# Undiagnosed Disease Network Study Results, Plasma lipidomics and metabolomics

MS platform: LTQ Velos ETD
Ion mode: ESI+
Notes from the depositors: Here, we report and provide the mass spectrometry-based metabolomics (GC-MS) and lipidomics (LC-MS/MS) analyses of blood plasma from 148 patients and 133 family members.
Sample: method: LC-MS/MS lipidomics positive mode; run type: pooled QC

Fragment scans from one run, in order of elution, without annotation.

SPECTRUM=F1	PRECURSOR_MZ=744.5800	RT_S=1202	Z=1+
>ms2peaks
(184.0639;100)
(185.0646;21)
(186.0625;5)
(502.3747;3)
(503.3779;6)

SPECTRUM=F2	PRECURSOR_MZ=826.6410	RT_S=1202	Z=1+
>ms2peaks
(184.1481;13)
(462.5277;8)
(464.4677;13)
(641.7928;7)
(766.7422;12)
(767.6208;100)
(768.6891;30)
(791.7512;7)
(797.2677;6)
(808.5818;10)

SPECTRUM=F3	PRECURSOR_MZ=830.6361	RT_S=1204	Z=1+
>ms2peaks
(146.9817;23)
(162.9544;5)
(184.0731;67)
(185.0766;5)
(445.2672;5)
(625.5146;5)
(646.5510;16)
(647.4232;9)
(647.5601;100)
(771.5525;20)

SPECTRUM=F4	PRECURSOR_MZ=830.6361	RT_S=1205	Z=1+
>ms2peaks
(184.1089;3)
(504.3427;4)
(647.6028;11)
(770.9197;11)
(771.5967;100)
(772.6397;19)
(790.5863;5)
(794.6266;4)

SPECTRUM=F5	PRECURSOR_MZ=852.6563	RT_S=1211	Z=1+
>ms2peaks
(490.3951;15)
(570.3433;10)
(669.6155;20)
(711.6556;11)
(735.6918;23)
(792.6794;31)
(793.6269;100)
(794.6562;65)
(834.0902;11)
(834.9305;15)

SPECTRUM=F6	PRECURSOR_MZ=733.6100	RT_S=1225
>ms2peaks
(184.0730;100)
(185.0766;25)
(186.0774;11)

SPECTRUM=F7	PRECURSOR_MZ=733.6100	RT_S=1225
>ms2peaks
(184.0722;100)
(185.0543;30)
(186.1023;11)
(715.7586;17)

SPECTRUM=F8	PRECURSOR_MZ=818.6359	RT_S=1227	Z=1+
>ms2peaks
(184.1582;14)
(677.4962;5)
(690.3177;5)
(759.8330;13)
(760.7277;100)

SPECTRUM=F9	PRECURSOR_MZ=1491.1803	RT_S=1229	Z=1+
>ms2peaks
(731.6738;34)
(732.6991;50)
(733.7192;19)
(760.6525;45)
(761.6552;67)
(762.7019;31)
(775.8099;10)
(943.7336;56)
(944.7883;100)
(945.7823;51)

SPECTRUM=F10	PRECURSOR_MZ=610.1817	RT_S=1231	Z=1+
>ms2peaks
(149.0448;15)
(221.0843;30)
(239.0947;11)
(266.9989;8)
(281.0508;18)
(285.0092;25)
(299.0614;16)
(355.0696;100)
(400.9844;15)
(415.0362;11)

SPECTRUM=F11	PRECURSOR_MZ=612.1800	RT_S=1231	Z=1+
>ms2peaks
(149.0448;27)
(221.0843;40)
(281.0509;18)
(285.0092;27)
(287.0067;17)
(299.0614;16)
(355.0697;80)
(356.0705;61)
(357.0675;100)
(402.9828;19)

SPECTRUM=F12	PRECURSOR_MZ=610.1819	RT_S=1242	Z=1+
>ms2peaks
(149.0447;15)
(221.0842;30)
(239.0946;11)
(266.9989;8)
(281.0507;18)
(285.0092;24)
(299.0612;14)
(355.0696;100)
(400.9843;13)
(415.0365;10)

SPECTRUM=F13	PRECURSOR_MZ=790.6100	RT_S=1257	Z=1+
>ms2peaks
(124.9996;3)
(184.0731;100)
(185.0767;39)
(186.0774;38)
(187.0808;8)

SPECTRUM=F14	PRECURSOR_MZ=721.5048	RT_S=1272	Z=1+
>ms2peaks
(184.1222;100)
(185.0779;13)
(186.1295;10)
(280.2863;7)
(575.7231;11)
(597.6018;23)
(661.4929;9)
(663.4865;10)
(703.0045;7)
(703.6994;14)

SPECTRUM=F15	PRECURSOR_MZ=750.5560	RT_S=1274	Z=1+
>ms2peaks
(183.9993;100)
(185.0248;18)
(364.3164;12)
(390.3702;14)
(392.3651;8)
(625.5850;65)
(626.5773;53)
(663.4627;6)
(706.5252;5)
(707.5532;8)

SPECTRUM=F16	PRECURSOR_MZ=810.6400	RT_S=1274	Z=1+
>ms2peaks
(184.0935;100)
(185.0565;5)
(626.5677;10)
(627.5845;4)
(749.6044;7)
(750.6009;78)
(751.5693;28)
(791.6995;7)
(792.7090;11)

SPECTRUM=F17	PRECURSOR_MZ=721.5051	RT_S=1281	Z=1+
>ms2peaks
(184.0730;100)
(185.0767;22)
(186.0772;11)

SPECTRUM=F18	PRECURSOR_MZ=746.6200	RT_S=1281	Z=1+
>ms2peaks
(184.0914;100)
(185.1120;15)
(603.6426;5)
(604.5928;11)
(605.5907;62)
(728.6962;8)
(746.6136;3)

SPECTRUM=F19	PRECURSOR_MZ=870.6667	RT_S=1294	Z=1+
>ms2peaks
(102.0048;6)
(184.0732;100)
(189.0702;6)
(248.2199;6)
(308.0042;17)
(310.2074;6)
(357.1517;6)
(683.2800;6)
(727.9236;6)
(811.5291;6)

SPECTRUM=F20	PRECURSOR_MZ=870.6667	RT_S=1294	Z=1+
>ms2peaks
(184.1719;4)
(464.4316;5)
(490.3799;12)
(491.4077;7)
(685.6512;7)
(751.4006;5)
(810.7374;8)
(811.6543;53)
(812.7058;100)
(852.7264;5)

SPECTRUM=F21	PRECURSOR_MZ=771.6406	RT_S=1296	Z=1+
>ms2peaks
(184.0831;100)
(711.6753;20)
(712.6459;5)
(753.7889;11)

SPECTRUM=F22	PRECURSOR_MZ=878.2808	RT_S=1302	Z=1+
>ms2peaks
(237.0733;17)
(607.1872;4)
(828.6940;18)
(829.3217;100)

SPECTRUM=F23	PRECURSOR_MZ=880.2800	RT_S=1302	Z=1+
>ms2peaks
(163.0601;4)
(223.0633;4)
(237.0788;100)
(238.0795;27)
(239.0755;23)
(311.0977;6)

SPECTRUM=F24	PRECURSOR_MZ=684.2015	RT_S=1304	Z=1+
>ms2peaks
(149.0449;37)
(221.0845;49)
(225.0429;35)
(281.0509;20)
(285.0094;25)
(341.0179;100)
(355.0700;68)
(359.0282;97)
(400.9846;18)
(429.0886;32)

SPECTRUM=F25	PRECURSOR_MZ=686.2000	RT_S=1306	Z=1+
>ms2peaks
(149.0447;67)
(221.0842;72)
(341.0172;100)
(342.0177;60)
(343.0154;90)
(355.0695;71)
(357.0674;71)
(359.0279;99)
(361.0257;92)
(431.0865;56)

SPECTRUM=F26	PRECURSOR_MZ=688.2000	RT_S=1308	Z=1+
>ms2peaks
(149.0447;51)
(221.0839;44)
(223.0807;45)
(343.0148;100)
(344.0156;44)
(357.0671;78)
(361.0258;96)
(362.0258;46)
(363.0240;44)
(431.0864;45)

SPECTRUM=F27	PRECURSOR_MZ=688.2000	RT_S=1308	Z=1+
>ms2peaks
(343.0738;15)
(344.0718;7)
(357.1142;21)
(358.1056;11)
(359.1997;11)
(429.2368;15)
(430.1472;26)
(431.1222;100)
(432.1285;61)
(433.1303;94)

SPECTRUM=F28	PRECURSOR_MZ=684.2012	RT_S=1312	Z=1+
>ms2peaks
(149.0447;34)
(221.0842;50)
(225.0428;36)
(239.0947;21)
(281.0506;18)
(285.0092;22)
(341.0175;100)
(355.0696;77)
(359.0279;98)
(429.0880;44)

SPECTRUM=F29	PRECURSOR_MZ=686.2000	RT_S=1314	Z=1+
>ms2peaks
(149.0448;52)
(221.0844;70)
(225.0428;51)
(341.0182;91)
(343.0159;100)
(355.0694;71)
(357.0679;79)
(359.0284;87)
(361.0265;91)
(431.0869;53)

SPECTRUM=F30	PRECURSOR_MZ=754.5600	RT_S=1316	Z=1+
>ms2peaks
(361.3169;16)
(362.3334;24)
(363.3160;12)
(392.3588;70)
(393.3536;100)
(394.3588;57)
(735.7282;19)
(736.7233;41)

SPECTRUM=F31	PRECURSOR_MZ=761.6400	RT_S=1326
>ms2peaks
(184.0445;100)
(185.0774;26)
(186.0246;8)
(742.6385;4)
(743.6784;17)

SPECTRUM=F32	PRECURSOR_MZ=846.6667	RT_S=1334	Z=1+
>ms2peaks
(92.9925;7)
(146.9816;16)
(177.2190;6)
(184.0730;100)
(293.8447;6)
(561.6649;6)
(612.3088;7)
(655.9172;7)
(670.6394;6)
(787.5577;14)

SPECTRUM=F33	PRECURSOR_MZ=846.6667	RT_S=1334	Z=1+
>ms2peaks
(661.7332;19)
(705.3989;3)
(787.0636;4)
(787.7057;50)
(788.7469;100)
(816.2061;4)
(816.8975;4)
(829.4993;5)
(837.3924;6)

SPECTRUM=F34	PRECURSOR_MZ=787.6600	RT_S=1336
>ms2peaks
(184.0639;100)
(185.0788;20)
(186.1192;5)
(768.7034;8)
(769.7294;14)

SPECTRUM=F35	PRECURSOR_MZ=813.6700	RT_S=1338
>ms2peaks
(184.0264;100)
(185.0566;20)
(186.0499;4)
(794.7252;18)
(795.7626;11)

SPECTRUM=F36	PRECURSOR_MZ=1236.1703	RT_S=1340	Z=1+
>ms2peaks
(831.0726;37)
(831.9500;27)
(1100.2551;24)
(1114.3364;22)
(1129.6765;14)
(1130.3733;35)
(1188.2137;100)
(1202.1831;46)
(1204.2737;21)
(1220.2522;37)

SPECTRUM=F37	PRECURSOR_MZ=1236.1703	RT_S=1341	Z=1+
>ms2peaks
(104.1067;12)
(184.0731;100)
(516.8417;12)
(610.5889;25)
(628.5989;18)
(790.5570;7)
(801.1006;12)
(830.6405;19)
(831.1261;7)
(973.6096;34)

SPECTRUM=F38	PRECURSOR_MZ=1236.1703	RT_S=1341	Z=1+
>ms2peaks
(830.9327;53)
(922.0834;10)
(1025.1378;7)
(1099.1714;30)
(1113.1853;31)
(1129.1488;47)
(1187.0908;100)
(1201.1294;40)
(1203.1278;19)
(1219.1506;43)

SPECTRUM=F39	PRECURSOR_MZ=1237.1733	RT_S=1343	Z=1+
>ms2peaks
(832.5616;17)
(1102.2390;43)
(1116.2744;38)
(1132.2131;77)
(1189.5270;27)
(1190.2191;100)
(1204.3171;61)
(1206.3113;24)
(1221.6182;39)
(1222.2775;51)

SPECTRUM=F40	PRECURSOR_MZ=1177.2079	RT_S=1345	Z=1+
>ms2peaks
(967.1656;5)
(1041.2021;35)
(1055.3285;11)
(1063.4907;6)
(1096.0026;4)
(1128.2053;12)
(1129.1964;100)
(1145.2120;20)
(1159.9497;15)
(1161.1356;34)

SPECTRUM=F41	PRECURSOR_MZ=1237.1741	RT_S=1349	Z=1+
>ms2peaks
(1027.1053;5)
(1100.2048;7)
(1101.0966;38)
(1115.1302;25)
(1131.1349;10)
(1189.0587;100)
(1203.0846;28)
(1204.9972;25)
(1220.1431;10)
(1221.1589;68)

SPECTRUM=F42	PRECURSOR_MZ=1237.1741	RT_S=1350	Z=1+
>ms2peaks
(1026.2303;13)
(1099.7329;20)
(1100.3519;34)
(1114.2848;27)
(1187.5381;19)
(1188.2736;100)
(1202.1602;41)
(1204.2903;23)
(1219.6235;16)
(1220.2552;67)

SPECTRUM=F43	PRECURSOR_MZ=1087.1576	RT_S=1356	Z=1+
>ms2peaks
(967.2347;7)
(1054.6462;14)
(1055.3016;79)
(1069.9733;8)
(1071.2211;100)

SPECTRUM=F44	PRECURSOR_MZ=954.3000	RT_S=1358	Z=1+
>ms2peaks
(163.0602;4)
(223.0634;5)
(237.0788;100)
(238.0794;26)
(239.0755;21)
(311.0975;6)

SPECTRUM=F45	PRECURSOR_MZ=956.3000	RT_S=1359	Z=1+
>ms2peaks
(163.0605;5)
(223.0636;5)
(237.0788;100)
(238.0795;43)
(239.0757;49)
(240.0768;9)
(241.0729;4)
(311.0971;4)
(313.0966;4)

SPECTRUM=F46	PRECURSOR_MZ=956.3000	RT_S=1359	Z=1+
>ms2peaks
(237.0681;6)
(238.0597;3)
(239.0228;4)
(906.4460;23)
(907.2877;100)

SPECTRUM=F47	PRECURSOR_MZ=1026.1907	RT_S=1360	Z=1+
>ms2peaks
(149.0447;95)
(221.0843;50)
(460.9502;24)
(535.9719;23)
(594.9359;27)
(595.9371;34)
(655.9058;26)
(728.9236;37)
(729.9231;100)
(743.9810;26)

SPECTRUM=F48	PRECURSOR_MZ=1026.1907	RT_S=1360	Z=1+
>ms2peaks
(906.2007;14)
(992.9226;4)
(994.1884;100)
(1010.1713;24)

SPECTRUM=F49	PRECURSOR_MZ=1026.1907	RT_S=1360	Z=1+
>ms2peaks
(149.0447;78)
(221.0840;44)
(225.0429;20)
(400.9843;29)
(460.9507;30)
(534.9700;31)
(594.9370;51)
(654.9014;34)
(728.9224;100)
(742.9721;27)

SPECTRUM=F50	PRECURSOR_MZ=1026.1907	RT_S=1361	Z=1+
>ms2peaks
(905.1522;19)
(993.1974;100)
(1009.1168;24)

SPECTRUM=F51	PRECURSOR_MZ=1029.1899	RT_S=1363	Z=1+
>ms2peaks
(908.2410;12)
(996.2317;100)
(1011.5620;6)
(1012.2745;18)

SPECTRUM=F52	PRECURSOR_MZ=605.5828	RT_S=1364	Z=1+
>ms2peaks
(299.2416;62)
(345.3548;3)
(346.3439;53)
(569.6519;5)
(570.6093;68)
(587.9542;10)
(588.5899;100)

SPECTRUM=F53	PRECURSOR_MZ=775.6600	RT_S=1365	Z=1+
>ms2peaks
(184.1062;100)
(185.0615;18)
(186.0971;3)
(756.7894;17)
(757.8124;7)

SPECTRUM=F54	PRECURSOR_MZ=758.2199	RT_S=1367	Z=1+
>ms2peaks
(149.0449;71)
(221.0845;53)
(225.0429;36)
(281.0509;100)
(299.0616;87)
(341.0179;70)
(344.9763;23)
(355.0699;47)
(359.0283;66)
(415.0365;60)

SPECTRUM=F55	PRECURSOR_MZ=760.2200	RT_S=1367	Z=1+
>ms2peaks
(149.0447;100)
(184.0731;42)
(221.0841;67)
(225.0426;42)
(281.0506;95)
(282.0510;44)
(299.0612;86)
(341.0174;55)
(359.0279;56)
(417.0340;48)

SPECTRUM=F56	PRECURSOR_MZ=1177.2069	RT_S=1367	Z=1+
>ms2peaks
(953.1479;9)
(966.8962;23)
(1040.4485;16)
(1041.1027;78)
(1055.2614;10)
(1071.1866;16)
(1129.1794;86)
(1143.2069;100)
(1145.2683;17)
(1161.1595;22)

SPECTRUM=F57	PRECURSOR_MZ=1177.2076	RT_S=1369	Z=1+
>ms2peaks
(952.2482;15)
(966.3076;11)
(1039.3756;16)
(1040.2271;57)
(1054.3611;12)
(1127.6410;15)
(1128.3248;61)
(1141.6753;25)
(1142.3516;100)
(1160.1678;17)

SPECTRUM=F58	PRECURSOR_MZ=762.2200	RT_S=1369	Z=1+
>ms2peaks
(149.0448;100)
(184.0731;84)
(221.0842;48)
(281.0508;63)
(283.0477;70)
(299.0609;54)
(301.0586;61)
(343.0155;55)
(361.0256;51)
(417.0349;46)

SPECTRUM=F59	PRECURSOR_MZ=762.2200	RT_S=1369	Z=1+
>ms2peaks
(281.0448;60)
(282.1082;41)
(283.0294;73)
(431.1000;60)
(432.1216;26)
(433.1127;35)
(505.1602;96)
(506.1609;62)
(507.1292;100)
(638.6535;41)

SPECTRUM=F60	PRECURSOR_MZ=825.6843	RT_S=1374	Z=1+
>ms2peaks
(184.0692;100)
(764.6976;7)
(765.6786;38)
(766.6473;42)
(795.4825;3)
(796.3570;8)
(807.7427;26)

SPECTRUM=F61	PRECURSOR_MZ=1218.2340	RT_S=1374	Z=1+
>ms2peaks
(616.7106;3)
(789.6932;12)
(819.0779;100)
(819.8090;50)
(910.8742;31)
(1189.3723;3)

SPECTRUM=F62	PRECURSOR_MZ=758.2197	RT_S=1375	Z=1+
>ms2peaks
(149.0448;82)
(184.0731;27)
(221.0842;53)
(225.0428;37)
(281.0508;100)
(299.0614;96)
(341.0177;74)
(355.0696;51)
(359.0280;67)
(415.0363;60)

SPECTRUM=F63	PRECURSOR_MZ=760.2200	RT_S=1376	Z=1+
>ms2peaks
(149.0447;43)
(184.0731;100)
(221.0843;28)
(281.0507;47)
(299.0612;43)
(341.0171;24)
(343.0154;19)
(359.0279;22)
(361.0263;19)
(417.0338;25)

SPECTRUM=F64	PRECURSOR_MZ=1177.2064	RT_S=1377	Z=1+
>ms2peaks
(953.0859;6)
(1026.7726;5)
(1041.1464;28)
(1055.2373;6)
(1071.4086;10)
(1129.3251;47)
(1143.2377;60)
(1145.1558;18)
(1145.8676;7)
(1161.2516;100)

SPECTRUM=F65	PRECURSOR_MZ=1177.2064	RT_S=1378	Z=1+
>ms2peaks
(966.1605;8)
(1040.1978;34)
(1054.1362;11)
(1127.5370;15)
(1128.2006;46)
(1141.5902;17)
(1142.2512;31)
(1144.2998;19)
(1158.8339;10)
(1160.1594;100)

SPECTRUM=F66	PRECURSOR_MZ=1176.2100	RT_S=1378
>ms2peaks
(965.3771;13)
(1039.2230;34)
(1053.3422;14)
(1069.4012;17)
(1127.2651;65)
(1140.7845;23)
(1141.4825;45)
(1143.3304;25)
(1158.0652;30)
(1159.2263;100)

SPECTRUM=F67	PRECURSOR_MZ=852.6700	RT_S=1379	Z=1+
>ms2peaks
(184.0799;100)
(185.0619;17)
(186.1506;4)
(792.7578;20)
(793.7669;16)
(822.5833;3)

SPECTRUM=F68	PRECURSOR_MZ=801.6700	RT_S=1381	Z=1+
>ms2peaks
(184.0934;100)
(185.0780;14)
(782.8310;15)
(783.8426;9)

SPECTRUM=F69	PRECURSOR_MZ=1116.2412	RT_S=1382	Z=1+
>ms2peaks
(99.1175;5)
(202.0158;4)
(205.2263;5)
(250.2527;11)
(262.2526;100)
(264.2691;10)
(280.2628;13)
(408.8445;5)
(618.9017;4)
(1088.9246;5)

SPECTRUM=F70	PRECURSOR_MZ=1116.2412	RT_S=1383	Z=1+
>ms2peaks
(262.1993;25)
(612.7198;41)
(613.6649;22)
(630.7137;74)
(631.8445;35)
(954.9104;31)
(994.3407;63)
(1010.3671;44)
(1068.3149;100)
(1100.2198;53)

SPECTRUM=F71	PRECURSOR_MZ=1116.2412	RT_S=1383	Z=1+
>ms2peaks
(612.7012;64)
(630.7130;80)
(954.8719;31)
(993.1329;92)
(1009.2989;84)
(1066.7980;34)
(1067.4952;100)
(1081.3715;22)
(1083.3502;39)
(1099.4441;59)

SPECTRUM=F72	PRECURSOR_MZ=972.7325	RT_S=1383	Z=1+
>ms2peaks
(546.5174;5)
(630.6621;51)
(648.6655;12)
(810.8282;3)
(912.6746;5)
(954.7995;100)

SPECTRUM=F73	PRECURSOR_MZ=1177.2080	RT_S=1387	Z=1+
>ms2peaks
(538.6991;28)
(575.8513;35)
(811.3240;44)
(1074.8279;100)
(1092.9639;37)
(1102.0549;28)
(1118.8489;33)
(1129.8000;43)
(1134.1328;67)
(1143.3920;31)

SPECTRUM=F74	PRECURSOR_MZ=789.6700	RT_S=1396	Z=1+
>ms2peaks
(184.0703;100)
(185.0281;16)
(770.7880;17)
(771.7589;6)

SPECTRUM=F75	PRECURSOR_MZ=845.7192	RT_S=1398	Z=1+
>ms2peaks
(104.1068;9)
(184.0731;100)
(185.0771;9)
(264.2692;5)
(492.2893;4)
(520.8354;6)
(521.3298;8)
(521.8308;10)
(612.6066;14)
(613.6123;6)

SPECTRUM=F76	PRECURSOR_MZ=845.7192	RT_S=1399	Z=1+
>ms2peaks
(184.0947;14)
(530.2628;15)
(531.0732;24)
(630.7062;39)
(631.8076;14)
(816.0127;31)
(816.7188;23)
(827.7415;38)
(836.5443;100)
(837.3376;43)

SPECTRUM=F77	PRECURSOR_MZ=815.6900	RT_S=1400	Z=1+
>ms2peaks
(184.0758;100)
(185.0566;29)
(186.0972;9)
(797.2161;3)
(797.9092;28)

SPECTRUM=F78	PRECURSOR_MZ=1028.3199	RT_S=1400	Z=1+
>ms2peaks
(163.0607;3)
(223.0633;7)
(237.0789;100)
(238.0794;23)
(239.0758;17)
(311.0976;6)

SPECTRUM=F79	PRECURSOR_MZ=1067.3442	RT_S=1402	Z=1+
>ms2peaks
(633.6843;30)
(674.1411;23)
(836.9705;33)
(953.4691;38)
(979.2330;84)
(992.0488;19)
(1006.9677;30)
(1007.7473;26)
(1009.0341;26)
(1049.8137;100)

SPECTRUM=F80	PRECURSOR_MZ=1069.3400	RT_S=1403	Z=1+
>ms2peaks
(655.4205;60)
(766.7396;48)
(787.6695;46)
(839.1983;60)
(886.7993;51)
(907.0916;83)
(918.8663;56)
(1009.6301;84)
(1050.8716;100)
(1051.9982;94)

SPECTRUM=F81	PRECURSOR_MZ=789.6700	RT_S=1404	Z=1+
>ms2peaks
(184.1160;100)
(185.0625;16)
(770.7750;15)
(771.7523;9)

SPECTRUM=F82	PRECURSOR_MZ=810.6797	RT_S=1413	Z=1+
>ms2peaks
(146.9816;13)
(184.0730;100)
(264.2682;4)
(626.5823;55)
(627.5872;49)
(750.5760;22)
(751.5799;23)

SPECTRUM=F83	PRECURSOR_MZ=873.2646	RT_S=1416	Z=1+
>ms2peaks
(689.7778;15)
(690.7104;20)
(710.7459;18)
(812.4299;16)
(813.8196;100)
(814.7424;43)
(843.2858;13)
(854.6999;10)
(855.7399;37)
(856.8363;23)

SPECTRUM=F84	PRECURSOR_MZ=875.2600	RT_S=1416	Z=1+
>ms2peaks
(184.0969;36)
(564.5845;8)
(587.4457;7)
(639.5586;10)
(692.6047;9)
(745.7134;11)
(815.8367;100)
(816.7597;53)
(845.3043;15)
(857.5303;16)

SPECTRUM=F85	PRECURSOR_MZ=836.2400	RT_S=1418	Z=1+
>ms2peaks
(283.1198;5)
(355.1071;15)
(356.1233;13)
(357.1344;29)
(358.1309;12)
(359.1651;8)
(505.1909;6)
(652.7955;4)
(776.7405;100)
(777.7611;45)

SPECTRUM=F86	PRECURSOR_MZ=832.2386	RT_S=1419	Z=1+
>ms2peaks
(149.0447;29)
(221.0841;45)
(225.0427;18)
(281.0505;39)
(285.0091;20)
(299.0612;36)
(341.0174;21)
(355.0694;100)
(359.0276;21)
(415.0359;22)

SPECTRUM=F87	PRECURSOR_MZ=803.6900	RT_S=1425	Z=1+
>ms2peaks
(184.1391;100)
(185.0218;15)
(784.7946;19)
(785.7858;7)

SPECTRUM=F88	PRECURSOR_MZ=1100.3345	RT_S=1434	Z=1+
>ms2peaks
(151.9639;6)
(171.8205;7)
(225.7393;6)
(237.0788;100)
(238.0795;16)
(265.8902;6)
(336.0069;6)
(337.9610;7)
(561.3687;6)
(584.8773;6)

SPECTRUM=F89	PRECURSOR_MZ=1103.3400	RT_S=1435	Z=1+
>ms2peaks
(163.0600;4)
(223.0631;6)
(224.0622;3)
(225.0440;3)
(237.0788;100)
(238.0795;36)
(239.0753;23)
(311.0973;4)

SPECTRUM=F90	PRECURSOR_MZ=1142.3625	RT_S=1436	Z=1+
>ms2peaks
(518.4982;50)
(824.0081;100)
(849.8431;51)
(935.8718;46)
(976.9186;78)
(981.3400;56)
(1055.4021;43)
(1081.1155;43)
(1101.1051;46)
(1135.5212;45)

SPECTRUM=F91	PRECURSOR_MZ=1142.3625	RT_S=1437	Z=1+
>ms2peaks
(574.5519;80)
(901.5585;100)
(936.5483;54)
(986.2186;44)
(1039.1823;48)
(1054.4534;59)
(1060.9718;52)
(1067.9635;48)
(1083.2062;80)
(1113.3865;52)

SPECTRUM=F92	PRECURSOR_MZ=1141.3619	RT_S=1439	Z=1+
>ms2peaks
(884.9603;37)
(900.9315;45)
(901.8370;73)
(1056.6040;40)
(1080.8497;78)
(1081.8810;100)
(1083.0193;40)
(1098.0645;42)
(1123.1328;62)
(1124.1125;79)

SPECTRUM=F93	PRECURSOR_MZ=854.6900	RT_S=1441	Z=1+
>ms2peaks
(184.0230;100)
(185.0720;11)
(794.6966;16)
(795.6829;19)

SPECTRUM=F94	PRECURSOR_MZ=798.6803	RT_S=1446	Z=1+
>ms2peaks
(124.9999;3)
(184.0732;100)
(185.0773;8)
(264.2682;12)

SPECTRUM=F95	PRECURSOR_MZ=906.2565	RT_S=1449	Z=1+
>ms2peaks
(149.0447;58)
(184.0730;100)
(221.0842;79)
(225.0424;49)
(281.0512;46)
(299.0611;37)
(341.0181;64)
(355.0695;97)
(359.0277;65)
(429.0888;29)

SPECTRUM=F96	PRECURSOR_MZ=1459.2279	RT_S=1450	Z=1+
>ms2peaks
(987.3269;31)
(1249.0846;45)
(1297.9889;32)
(1322.2826;36)
(1323.1088;100)
(1337.3489;54)
(1372.2159;51)
(1386.3781;31)
(1427.2064;43)
(1442.2632;29)

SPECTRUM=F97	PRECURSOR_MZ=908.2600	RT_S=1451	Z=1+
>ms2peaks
(149.0447;76)
(221.0841;79)
(225.0427;49)
(281.0504;47)
(299.0612;41)
(341.0170;67)
(355.0695;100)
(356.0704;43)
(357.0671;52)
(359.0279;68)

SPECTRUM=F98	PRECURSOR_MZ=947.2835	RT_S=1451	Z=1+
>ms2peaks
(575.1255;18)
(705.4540;21)
(709.5759;19)
(849.8170;27)
(861.6166;23)
(864.9261;44)
(887.7898;42)
(911.4986;39)
(929.2349;100)
(930.0987;51)

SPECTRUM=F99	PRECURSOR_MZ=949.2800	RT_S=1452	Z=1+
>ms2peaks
(837.8752;30)
(863.9139;100)
(865.0324;73)
(866.7696;18)
(889.7914;45)
(913.6462;36)
(916.8452;15)
(921.9553;21)
(930.9050;45)
(932.0540;32)

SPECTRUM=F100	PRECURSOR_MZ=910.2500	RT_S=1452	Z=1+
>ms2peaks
(149.0448;79)
(221.0844;100)
(225.0428;59)
(281.0508;52)
(341.0176;61)
(343.0151;59)
(355.0692;71)
(356.0700;58)
(357.0676;95)
(361.0258;64)
